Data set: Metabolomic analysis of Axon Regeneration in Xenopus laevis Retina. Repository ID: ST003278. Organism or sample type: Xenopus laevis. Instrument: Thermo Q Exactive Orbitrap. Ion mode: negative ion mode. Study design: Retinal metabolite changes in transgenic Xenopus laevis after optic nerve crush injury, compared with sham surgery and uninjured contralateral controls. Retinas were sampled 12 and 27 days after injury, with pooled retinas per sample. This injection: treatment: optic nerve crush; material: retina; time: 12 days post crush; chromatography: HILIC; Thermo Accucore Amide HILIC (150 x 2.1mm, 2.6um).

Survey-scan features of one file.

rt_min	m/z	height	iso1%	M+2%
0.08	180.9723	4.9e4	-	-
0.08	248.9604	3.4e4	-	-
0.08	137.0081	3.4e4	-	-
0.08	189.9309	2.1e4	-	-
0.08	128.9585	1.9e4	-	-
0.08	224.8032	1.8e4	-	-
0.10	209.0038	7.1e3	-	-
0.10	264.1355	4.8e3	-	-
0.10	113.0015	4.1e3	-	-
0.13	158.8699	1.9e4	-	-
0.17	132.8636	1.1e4	-	-
0.19	144.9908	2.4e4	-	-
0.19	198.8503	4.5e3	-	-
0.19	87.7187	4.0e3	-	-
0.19	241.7906	2.8e3	-	-
0.19	313.7363	2.8e3	-	-
0.20	159.8685	5.1e4	-	-
0.22	158.8458	2.1e4	-	-
0.24	202.8694	3.1e3	-	-
0.26	348.0103	2.8e3	-	-
0.27	82.9706	6.5e4	-	-
0.27	200.1188	5.3e4	13	-
0.27	164.0040	5.0e4	-	-
0.27	381.1602	4.7e4	-	-
0.27	189.9310	3.1e4	-	-
0.27	193.8150	3.0e4	-	-
0.27	138.0046	2.6e4	-	-
0.27	224.8033	2.4e4	-	-
0.27	144.9908	2.4e4	-	-
0.27	173.0843	2.3e4	-	-
0.27	135.9699	2.1e4	-	-
0.27	132.8640	1.9e4	-	-
0.27	161.8416	1.6e4	-	-
0.27	300.0967	1.4e4	-	-
0.27	136.9087	1.4e4	-	-
0.27	257.8192	1.3e4	-	-
0.27	383.1573	1.2e4	-	-
0.27	191.8545	1.2e4	-	-
0.27	226.8009	1.2e4	-	-
0.27	306.9667	1.1e4	-	-
